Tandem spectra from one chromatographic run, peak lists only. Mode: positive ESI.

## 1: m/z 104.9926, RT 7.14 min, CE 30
strong: [79.0549,61.0848,60.0814,85.8916,69.0762,50.0425]

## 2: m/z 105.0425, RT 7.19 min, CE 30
strong: [61.0847,58.9033,66.9599]

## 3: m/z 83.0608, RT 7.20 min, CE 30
strong: [83.0609]
weak: [56.0501,55.0549,53.9152,75.9456]

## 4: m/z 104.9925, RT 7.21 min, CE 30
strong: [61.0846,60.0812,73.0712,66.0373]

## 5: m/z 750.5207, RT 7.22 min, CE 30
strong: [88.0762,495.2656,551.3282]
medium: [439.2028]
weak: [607.3904,184.0732]

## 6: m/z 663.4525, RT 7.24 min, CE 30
strong: [495.2653,439.2027]
medium: [551.3278]
weak: [383.1400]

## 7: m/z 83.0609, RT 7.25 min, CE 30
strong: [83.0609]
weak: [56.0502,55.0549,78.8950,52.9821]

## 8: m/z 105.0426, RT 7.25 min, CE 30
strong: [85.9739,99.1075,83.9966]

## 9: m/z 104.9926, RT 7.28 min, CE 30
strong: [60.0813,61.0848]

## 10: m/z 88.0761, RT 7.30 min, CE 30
strong: [88.0762,59.0499]
medium: [70.0657]
weak: [85.1162]

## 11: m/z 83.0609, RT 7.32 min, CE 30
strong: [83.0609]
weak: [56.0502,55.0549,79.6250]

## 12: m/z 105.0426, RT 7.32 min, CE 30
strong: [60.0814,61.0848,59.0150,50.9402]

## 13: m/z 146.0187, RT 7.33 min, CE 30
strong: [106.1041]

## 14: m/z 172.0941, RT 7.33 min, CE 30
strong: [172.0942]
medium: [172.1152]
weak: [172.1326,172.1693,172.1523]

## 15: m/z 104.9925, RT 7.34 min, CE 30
strong: [50.9768,74.3724,60.8740,79.3359,87.6664,94.3805,63.8776,52.6479,50.7166]

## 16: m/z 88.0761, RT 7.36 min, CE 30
strong: [88.0762,59.0498]
medium: [70.0656,70.8871]
weak: [65.0598]

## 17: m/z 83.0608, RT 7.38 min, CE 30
strong: [83.0609]
weak: [56.0502,58.0146,70.0076,59.9508,75.0105,64.0595,53.0627]

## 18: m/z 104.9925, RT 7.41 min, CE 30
strong: [63.9204,61.0848,50.9609]

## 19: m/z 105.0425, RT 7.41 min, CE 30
strong: [61.0846,50.0082]

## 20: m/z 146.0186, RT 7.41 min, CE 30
strong: [77.0122]

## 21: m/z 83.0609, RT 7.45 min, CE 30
strong: [83.0609]
weak: [56.0501,55.0550,76.7783,79.1913,73.3207,64.1515,57.3489,58.6936,50.7462]

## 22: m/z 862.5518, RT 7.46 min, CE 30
strong: [146.9818,597.4850,575.5031]
medium: [86.0970]
weak: [721.4774,188.0082,465.2372,184.0732]

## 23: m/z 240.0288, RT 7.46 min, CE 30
strong: [158.9724,176.9828,199.9987]
medium: [114.9829,98.9757]
weak: [140.0018,156.0090,116.9862,135.9562,175.9853,199.0012,153.9667,158.0123]

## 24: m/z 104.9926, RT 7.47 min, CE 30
strong: [77.7397,86.4276,100.0108,50.2962,68.3047,78.9146,69.1555,52.1207,61.2223,70.7483,59.3910,59.6607]

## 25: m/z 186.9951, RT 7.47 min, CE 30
strong: [104.9927]

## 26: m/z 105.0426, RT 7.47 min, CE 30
strong: [61.0848,60.0814]
medium: [65.0564,64.0355,76.0184,66.8835,67.9681]

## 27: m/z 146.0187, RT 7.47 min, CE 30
strong: [132.7782,71.1078,138.9315,137.8043,121.8017,68.4866,68.4300]

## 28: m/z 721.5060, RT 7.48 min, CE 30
strong: [59.0611]
medium: [184.0732]

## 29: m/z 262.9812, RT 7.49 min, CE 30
strong: [104.9927]

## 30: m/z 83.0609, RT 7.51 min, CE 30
strong: [83.0609]
weak: [56.0502,55.0549,55.0298]

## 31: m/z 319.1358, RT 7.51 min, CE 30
strong: [319.1362]
medium: [261.1308]
weak: [257.2667]

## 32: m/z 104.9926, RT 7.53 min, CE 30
strong: [91.3530,59.6985,55.1699,92.0880,85.4194,75.9512]

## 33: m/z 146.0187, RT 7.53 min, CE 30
strong: [62.2844,82.2326,102.5625,79.3554,88.2590,71.2419,54.5382,132.6548,87.0446,71.0325]

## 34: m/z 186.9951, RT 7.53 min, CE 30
strong: [104.9927]

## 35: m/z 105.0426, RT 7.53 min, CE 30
strong: [61.0847,60.0814]
medium: [78.9336,52.0015,72.9601,58.0658,53.0090,58.9987,50.0238]

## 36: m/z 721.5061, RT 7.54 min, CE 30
strong: [59.0611]

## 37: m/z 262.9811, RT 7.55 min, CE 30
strong: [104.9927]

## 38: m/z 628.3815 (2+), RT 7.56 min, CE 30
strong: [89.0602,133.0859]
medium: [87.0445,177.1119,155.0701]
weak: [111.0443,137.0597,95.0495,131.0702,342.3079,341.3043,199.0963,113.0598,130.0863]

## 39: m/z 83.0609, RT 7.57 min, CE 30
strong: [83.0609]
weak: [56.0501,55.8376,50.2049,78.1511,73.9842,56.8656,53.1642,66.4608]

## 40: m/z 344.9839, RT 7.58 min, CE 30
strong: [104.9927]
medium: [262.9812]

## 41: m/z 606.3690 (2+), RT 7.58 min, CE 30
strong: [89.0602,133.0859]
medium: [87.0445,177.1119,111.0443,155.0701]
weak: [113.0599,199.0963,239.1485,243.1225,95.0496,195.1225,137.0596,130.0863]

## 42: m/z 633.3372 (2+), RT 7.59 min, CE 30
strong: [633.3374]
weak: [1243.6858,1244.6893]

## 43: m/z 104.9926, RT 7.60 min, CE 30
strong: [86.2795,62.3591,81.4133,80.9353,80.3803]

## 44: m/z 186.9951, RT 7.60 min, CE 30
strong: [104.9927]

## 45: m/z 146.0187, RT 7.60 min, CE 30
strong: [104.9923,89.0600,143.1668,67.0258]

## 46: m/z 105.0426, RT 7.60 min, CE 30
strong: [61.0847,60.0814,105.0450]
medium: [90.0495,61.9643,58.0658,70.0963,85.8998]

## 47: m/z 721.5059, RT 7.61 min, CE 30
strong: [59.0611]

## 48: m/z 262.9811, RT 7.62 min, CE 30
strong: [104.9927]

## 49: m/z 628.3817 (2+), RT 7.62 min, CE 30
strong: [89.0602,133.0859]
medium: [177.1120,87.0445,155.0701,111.0443]
weak: [199.0964,95.0496,137.0596,113.0599,195.1226,131.0702,130.0863,239.1486]

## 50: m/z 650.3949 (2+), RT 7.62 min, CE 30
strong: [133.0859]
medium: [177.1119,184.0731,155.0701]
weak: [111.0442,131.0702,239.1487,195.1226,137.0595,95.0496,283.1749,113.0599,130.0862,99.0444]

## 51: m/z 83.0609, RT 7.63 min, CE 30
strong: [83.0609]
weak: [56.0502,55.0549]

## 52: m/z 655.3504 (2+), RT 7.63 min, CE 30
strong: [655.3501]
medium: [1287.7115]
weak: [1288.7142]

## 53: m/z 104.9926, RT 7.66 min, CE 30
strong: [61.5504,102.8942,52.7190,85.8912,60.8722]

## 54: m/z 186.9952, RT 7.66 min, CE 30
strong: [104.9927]

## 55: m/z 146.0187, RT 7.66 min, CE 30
strong: [116.9609,104.9925,77.0799,87.0445]

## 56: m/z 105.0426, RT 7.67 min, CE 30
strong: [61.0848,60.0813]
medium: [75.8751,76.9978,63.0375]

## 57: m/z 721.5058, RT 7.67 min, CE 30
strong: [59.0611]

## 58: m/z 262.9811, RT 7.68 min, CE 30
strong: [104.9927]

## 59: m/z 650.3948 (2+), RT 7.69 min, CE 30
strong: [133.0859]
medium: [184.0731,177.1119,111.0443,155.0701]
weak: [137.0596,95.0495,113.0599,199.0963,195.1225,131.0703,239.1485,287.1483,243.1222]

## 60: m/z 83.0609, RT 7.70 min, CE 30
strong: [83.0609]
weak: [56.0501]

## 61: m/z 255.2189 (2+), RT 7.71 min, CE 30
strong: [356.2792,72.0814,255.2191]
medium: [123.1170,357.2825]
weak: [478.3887,81.0704,98.0968]

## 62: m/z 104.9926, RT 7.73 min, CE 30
strong: [61.0848,60.0814,65.0923]

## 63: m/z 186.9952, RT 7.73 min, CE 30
strong: [104.9927]

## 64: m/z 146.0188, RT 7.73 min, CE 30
strong: [138.3942,119.4495,53.7528,52.3158]

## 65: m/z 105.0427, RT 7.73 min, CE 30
strong: [60.0814,61.0847]

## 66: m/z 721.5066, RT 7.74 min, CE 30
strong: [59.0611]

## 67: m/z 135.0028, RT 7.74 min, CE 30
strong: [135.0028]
medium: [87.1002]
weak: [126.8393,51.9288]

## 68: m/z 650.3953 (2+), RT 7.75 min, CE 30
strong: [133.0859]
medium: [177.1120,111.0443,155.0702,113.0599]
weak: [137.0596,95.0496,199.0963,131.0703,243.1227,195.1226,239.1486,130.0863,99.0444]

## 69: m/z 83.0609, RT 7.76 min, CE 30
strong: [83.0609]
weak: [56.0502,77.0599]

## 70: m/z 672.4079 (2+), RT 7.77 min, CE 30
strong: [133.0859]
medium: [177.1120,111.0443,155.0701]
weak: [95.0496,113.0599,137.0596,131.0703,199.0963,195.1226,99.0444,243.1225,175.0964,239.1485]

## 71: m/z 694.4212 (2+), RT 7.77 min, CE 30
strong: [133.0859]
medium: [177.1120]
weak: [111.0443,155.0701,131.0703,113.0599,137.0597,239.1487,195.1226,283.1747,99.0444,199.0963,175.0964]

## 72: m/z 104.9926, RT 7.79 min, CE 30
strong: [61.0847,60.0814]
medium: [85.9995,76.0258]

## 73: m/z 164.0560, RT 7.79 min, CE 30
strong: [164.0562]
weak: [104.0532,140.9908,98.0969,58.0657]

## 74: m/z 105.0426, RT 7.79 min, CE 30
strong: [61.0848,60.0814]
medium: [59.0691]

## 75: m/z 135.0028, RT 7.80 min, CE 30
strong: [135.0029]
medium: [87.1003]
weak: [74.9878,51.9790]

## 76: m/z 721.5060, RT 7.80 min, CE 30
strong: [59.0611]

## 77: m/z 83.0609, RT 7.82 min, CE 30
strong: [83.0609]
weak: [56.0502,55.0549]

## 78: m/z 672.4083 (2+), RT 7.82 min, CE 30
strong: [133.0860]
medium: [177.1121,111.0444]
weak: [155.0702,113.0599,137.0597,95.0496,131.0703,239.1487,195.1227,199.0965,243.1226,99.0445,175.0965]

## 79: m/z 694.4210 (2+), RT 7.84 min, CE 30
strong: [133.0859]
medium: [177.1119,111.0443,155.0701]
weak: [137.0596,113.0599,131.0703,199.0962,99.0444,239.1488,195.1225,287.1486,243.1225,175.0962]

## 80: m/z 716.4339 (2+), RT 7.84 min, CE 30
strong: [133.0860]
medium: [177.1121]
weak: [155.0702,111.0444,131.0703,137.0597,239.1488,113.0600,195.1227,175.0966,283.1751]

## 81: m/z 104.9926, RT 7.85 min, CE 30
strong: [61.0848,60.0815]
medium: [66.9532]

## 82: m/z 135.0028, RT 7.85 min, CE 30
strong: [135.0029]
medium: [87.1001]

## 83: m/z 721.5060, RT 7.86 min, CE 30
strong: [59.0611]

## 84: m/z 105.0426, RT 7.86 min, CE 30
strong: [60.0814,61.0848,67.0067,55.8958]
medium: [72.0117]

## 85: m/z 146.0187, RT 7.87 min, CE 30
strong: [129.8854,104.0712,121.1144,118.8379,54.9889,50.0310,55.0177,127.0280]

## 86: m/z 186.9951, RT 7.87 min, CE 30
strong: [104.9927]

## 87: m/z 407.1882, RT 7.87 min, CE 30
strong: [407.1883]
medium: [349.1828]

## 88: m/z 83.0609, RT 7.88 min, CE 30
strong: [83.0609]
weak: [56.0501,56.0395,77.9831,53.9756]

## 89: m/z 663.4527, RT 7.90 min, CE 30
strong: [495.2656,439.2029]
medium: [551.3281]
weak: [383.1402]

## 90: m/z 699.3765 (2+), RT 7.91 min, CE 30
strong: [699.3765]
weak: [1375.7645,1376.7676]

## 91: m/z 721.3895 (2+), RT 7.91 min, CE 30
strong: [721.3895]
weak: [1419.7892,1420.7928]

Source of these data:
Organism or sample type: Mus musculus
Instrument: Thermo Q Exactive HF-X Orbitrap
Treatment: fed (control)
Genotype: wild type
Material: Liver
Method: HILIC positive mode
Extract: acetonitrile/methanol/water 4/4/2
This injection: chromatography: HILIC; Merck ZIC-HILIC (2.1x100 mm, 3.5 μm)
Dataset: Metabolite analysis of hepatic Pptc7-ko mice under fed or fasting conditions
